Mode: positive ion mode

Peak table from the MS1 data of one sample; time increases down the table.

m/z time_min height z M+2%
261.031 1.26 3.5e1 - -
247.040 1.27 3.6e1 - -
263.012 1.28 5.3e1 - -
589.025 1.29 3.2e1 - -
141.967 1.29 2.2e1 - -
277.099 1.29 5.4e1 - -
174.073 1.29 3.8e1 - -
141.960 1.29 2.0e1 - -
275.986 1.30 5.0e1 - -
544.054 1.30 3.5e1 - -
129.032 1.30 2.3e1 - -
152.059 1.31 6.7e1 - -
428.047 1.31 1.4e1 - -
217.124 1.32 7.2e1 - -
136.067 1.32 7.0e1 - -
261.042 1.32 5.5e1 - -
308.081 1.32 4.7e1 - -
109.034 1.32 1.8e1 - -
841.037 1.32 1.5e1 - -
124.046 1.33 4.2e1 - -
544.048 1.34 2.1e1 - -
129.020 1.34 4.5e1 - -
263.005 1.35 3.9e1 - -
111.013 1.35 2.0e1 - -
247.033 1.36 2.1e1 - -
182.077 1.37 1.6e1 - -
130.973 1.37 1.4e1 - -
494.992 1.38 2.5e1 - -
492.143 1.39 3.0e1 - -
157.012 1.40 3.0e1 - -
277.023 1.40 3.7e1 - -
175.028 1.41 3.0e1 - -
134.047 1.41 2.0e1 - -
131.041 1.41 1.7e1 - -
314.958 1.41 1.6e1 - -
571.040 1.42 1.8e1 - -
102.059 1.42 1.8e1 - -
104.059 1.43 6.2e1 - -
269.963 1.43 3.9e1 - -
419.948 1.43 3.3e1 - -
145.012 1.44 2.0e1 - -
453.952 1.44 1.8e1 - -
203.044 1.44 1.5e1 - -
158.962 1.45 1.9e1 - -
544.024 1.47 2.8e1 - -
465.943 1.47 1.5e1 - -
222.058 1.48 5.4e1 - -
261.048 1.48 2.9e1 - -
123.014 1.48 2.6e1 - -
141.022 1.49 6.3e1 - -
148.062 1.49 3.9e1 - -
187.024 1.49 2.7e1 - -
464.958 1.49 2.2e1 - -
143.035 1.50 5.5e1 - -
165.055 1.51 8.0e1 - -
123.046 1.51 7.4e1 - -
125.027 1.51 4.6e1 - -
589.023 1.51 4.2e1 - -
228.038 1.51 3.6e1 - -
420.977 1.51 3.5e1 - -
175.018 1.51 2.9e1 - -
187.105 1.51 2.2e1 - -
215.014 1.51 7.8e1 - -
111.013 1.51 5.2e1 - -
248.029 1.51 4.1e1 - -
406.126 1.51 3.5e1 - -
381.998 1.51 2.7e1 - -
368.972 1.51 1.7e1 - -
293.569 1.51 1.5e1 - -
157.015 1.52 5.8e1 - -
189.117 1.52 3.3e1 - -
201.954 1.52 2.3e1 - -
287.969 1.52 2.3e1 - -
229.151 1.54 7.6e1 - -
275.985 1.56 2.6e1 - -
346.113 1.56 2.6e1 - -
113.969 1.56 2.4e1 - -
242.991 1.58 1.9e1 - -
128.956 1.59 2.2e1 - -
383.064 1.59 1.9e1 - -
256.124 1.62 5.6e1 - -
104.110 1.62 2.9e1 - -
143.040 1.62 1.6e1 - -
166.064 1.64 2.7e1 - -
113.966 1.66 2.6e1 - -
130.975 1.66 2.4e1 - -
170.080 1.67 3.1e1 - -
124.048 1.68 2.8e1 - -
158.964 1.71 4.2e1 - -
130.971 1.73 2.6e1 - -
524.165 1.74 3.7e1 - -
128.953 1.75 2.8e1 - -
141.962 1.77 5.3e1 - -
348.055 1.78 3.5e1 - -
190.069 1.79 2.7e1 - -
538.095 1.80 6.9e1 - -
385.066 1.80 5.9e1 - -
427.075 1.80 2.6e1 - -
568.099 1.80 1.9e1 - -
696.031 1.81 6.3e1 - -
313.561 1.81 4.8e1 - -
290.558 1.81 2.5e1 - -
131.062 1.81 1.4e1 - -
323.576 1.82 2.4e1 - -
816.210 1.83 2.8e1 - -
130.967 1.83 2.4e1 - -
113.039 1.84 7.3e1 - -
205.118 1.86 2.9e1 - -
275.551 1.87 4.2e1 - -
145.018 1.87 2.5e1 - -
666.023 1.88 8.0e1 - -
407.980 1.88 8.0e1 - -
298.553 1.88 6.6e1 - -
289.960 1.88 6.1e1 - -
166.060 1.88 5.9e1 - -
119.054 1.88 4.4e1 - -
221.085 1.88 2.9e1 - -
486.088 1.88 2.6e1 - -
152.057 1.89 4.7e1 - -
334.023 1.89 3.2e1 - -
308.568 1.89 3.1e1 - -
137.077 1.89 2.6e1 - -
360.986 1.89 2.0e1 - -
152.059 1.89 5.1e1 - -
275.004 1.89 3.7e1 - -
290.973 1.89 2.3e1 - -
241.150 1.90 8.2e1 - -
259.038 1.90 4.2e1 - -
213.976 1.90 3.4e1 - -
159.030 1.90 3.3e1 - -
247.122 1.90 2.8e1 - -
188.052 1.90 2.2e1 - -
205.032 1.91 6.8e1 - -
189.120 1.91 3.3e1 - -
145.013 1.92 2.5e1 - -
128.960 1.92 2.4e1 - -
169.012 1.93 3.4e1 - -
205.030 1.94 5.8e1 - -
133.106 1.95 5.0e1 - -
229.146 1.96 6.0e1 - -
121.071 1.97 3.2e1 - -
121.066 1.98 2.8e1 - -
241.148 1.99 7.5e1 - -
247.118 1.99 3.4e1 - -
165.055 2.00 1.7e1 - -
233.145 2.01 4.8e1 - -
780.263 2.01 2.8e1 - -
261.042 2.01 1.6e1 - -
284.092 2.03 7.0e1 - -
258.137 2.03 4.9e1 - -
116.073 2.03 4.7e1 - -
133.109 2.04 7.9e1 - -
516.206 2.04 3.7e1 - -
193.121 2.05 2.2e1 - -
137.053 2.05 1.9e1 - -
186.074 2.05 2.2e1 - -
130.970 2.07 3.4e1 - -
141.961 2.08 4.2e1 - -
450.102 2.08 1.4e1 - -
141.963 2.09 5.4e1 - -
143.119 2.09 1.7e1 - -
307.066 2.10 2.6e1 - -
334.152 2.13 7.5e1 1 -
251.102 2.14 1.8e1 - -
275.103 2.14 1.6e1 - -
422.092 2.15 3.0e1 - -
478.080 2.16 4.9e1 - -
383.997 2.16 1.9e1 - -
123.050 2.16 2.2e1 - -
145.047 2.18 1.4e1 - -
221.090 2.19 3.5e1 - -
420.085 2.19 3.3e1 - -
481.084 2.20 3.5e1 - -
158.964 2.22 6.7e1 - -
150.057 2.22 6.2e1 - -
145.054 2.25 1.4e1 - -
151.099 2.26 2.3e1 - -
492.170 2.26 1.5e1 - -
335.117 2.27 6.6e1 - -
160.076 2.27 4.8e1 - -
351.091 2.27 4.7e1 - -
128.954 2.27 3.4e1 - -
182.076 2.28 1.7e1 - -
141.056 2.30 1.6e1 - -
141.959 2.31 4.5e1 - -
189.122 2.32 7.1e1 - -
158.005 2.32 3.0e1 - -
166.085 2.35 2.1e1 - -
111.023 2.36 1.7e1 - -
243.039 2.37 2.0e1 - -
297.093 2.37 1.8e1 - -
186.951 2.38 2.3e1 - -
376.154 2.38 1.5e1 - -
113.969 2.38 6.1e1 - -
111.988 2.38 1.7e1 - -
114.973 2.38 1.4e1 - -
217.150 2.39 6.8e1 - -
321.083 2.42 4.3e1 - -
179.052 2.42 2.9e1 - -
158.003 2.42 2.4e1 - -
